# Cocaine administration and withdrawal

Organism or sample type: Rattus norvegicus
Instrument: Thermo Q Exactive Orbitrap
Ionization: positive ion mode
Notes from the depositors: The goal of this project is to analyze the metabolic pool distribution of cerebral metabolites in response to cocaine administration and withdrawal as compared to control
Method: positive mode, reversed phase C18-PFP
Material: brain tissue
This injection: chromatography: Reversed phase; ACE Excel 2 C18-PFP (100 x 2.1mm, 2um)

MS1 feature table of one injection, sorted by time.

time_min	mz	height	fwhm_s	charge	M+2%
3.88	482.4	6.2e4	3	-	-
3.88	491.8	6.0e4	2	-	-
3.88	404.1	5.9e4	3	-	-
3.88	925.0	5.8e4	3	-	-
3.88	922.5	5.7e4	2	-	-
3.88	656.0	5.2e4	3	1	-
3.88	412.2	5.0e4	3	-	-
3.88	631.0	4.3e4	2	-	-
3.88	927.7	4.1e4	3	-	-
3.88	960.3	3.9e4	3	-	-
3.88	483.4	3.8e4	2	-	-
3.88	623.3	3.3e4	3	-	-
3.88	658.1	3.3e4	3	-	-
3.88	961.7	3.1e4	4	-	-
3.88	949.8	3.0e4	7	-	-
3.88	799.4	3.0e4	2	-	-
3.88	766.8	2.9e4	3	1	-
3.89	324.3	1.3e5	2	-	-
3.89	625.0	1.2e5	2	-	-
3.89	620.8	1.0e5	3	1	-
3.89	627.2	9.4e4	1	-	-
3.89	920.6	8.8e4	4	1	-
3.89	325.3	7.6e4	2	-	-
3.89	401.1	7.3e4	3	-	-
3.89	635.8	6.1e4	2	-	-
3.89	624.1	5.9e4	3	-	-
3.89	481.4	5.5e4	2	-	-
3.89	410.2	4.6e4	3	-	-
3.89	781.3	4.2e4	3	1	-
3.89	925.6	4.2e4	3	-	-
3.89	403.1	3.8e4	3	-	-
3.89	387.1	3.7e4	2	-	-
3.89	411.2	3.7e4	3	-	-
3.89	497.6	3.7e4	3	-	-
3.89	648.8	3.6e4	3	-	-
3.89	414.2	3.2e4	2	-	-
3.89	415.1	3.2e4	3	-	-
3.89	413.2	3.2e4	3	-	-
3.89	918.7	3.0e4	3	1	-
3.89	329.5	2.9e4	3	-	-
3.90	496.9	5.2e4	3	-	-
3.90	497.9	3.4e4	3	-	-
3.91	455.4	4.1e4	2	-	-
3.91	972.7	1.2e5	4	1	17
3.91	335.1	6.1e4	2	-	-
3.91	218.1	5.1e4	9	-	-
3.91	190.2	4.0e4	3	-	-
3.91	222.1	3.8e4	5	-	-
3.91	336.2	3.1e4	6	1	-
3.91	893.4	3.1e4	2	-	-
3.92	504.3	5.8e4	2	-	-
3.93	502.9	1.0e5	2	-	-
3.93	975.9	7.5e4	4	1	-
3.93	973.2	7.2e4	4	-	-
3.93	514.0	7.1e4	2	-	-
3.93	494.5	6.0e4	4	-	-
3.93	810.8	3.8e4	4	-	-
3.93	895.2	3.7e4	4	-	-
3.93	985.5	4.0e4	6	-	-
3.93	672.3	3.6e4	6	-	-
3.93	987.5	3.5e4	3	-	-
3.93	970.2	3.3e4	5	1	-
3.94	856.0	5.8e4	4	-	-
3.94	224.2	5.7e4	3	-	-
3.94	884.3	5.6e4	4	1	-
3.94	984.2	4.3e4	4	-	-
3.94	998.7	3.4e4	9	-	-
3.94	839.2	3.2e4	3	-	-
3.95	164.1	7.9e4	8	-	-
3.95	159.2	5.7e4	3	-	-
3.95	915.4	4.7e4	4	1	-
3.95	274.1	4.2e4	3	-	-
3.95	963.7	4.2e4	4	-	-
3.95	930.6	4.2e4	5	1	-
3.95	875.8	3.9e4	3	-	-
3.95	886.5	3.1e4	6	-	-
3.95	625.9	3.0e4	2	-	-
3.96	915.1	9.1e4	2	1	25
3.96	293.0	8.3e4	1	-	-
3.96	146.3	7.4e4	8	-	-
3.96	217.1	6.2e4	8	-	-
3.96	177.0	5.2e4	10	-	-
3.96	936.2	4.6e4	4	-	-
3.96	972.2	4.2e4	3	-	-
3.96	906.7	3.7e4	4	-	-
3.96	876.7	3.7e4	5	1	-
3.96	672.7	3.6e4	5	-	-
3.96	469.1	3.6e4	4	-	-
3.96	788.1	3.2e4	3	1	-
3.96	668.9	2.9e4	4	-	-
3.96	294.2	9.8e4	2	1	-
3.96	524.9	8.9e4	1	-	-
3.96	211.3	5.6e4	3	-	-
3.96	526.4	3.9e4	2	-	-
3.96	938.8	3.6e4	6	-	-
3.96	901.6	3.5e4	2	1	-
3.96	869.1	3.4e4	7	-	-
3.96	148.1	3.3e4	28	-	-
3.96	932.6	3.3e4	4	-	-
3.96	844.9	3.1e4	4	-	-
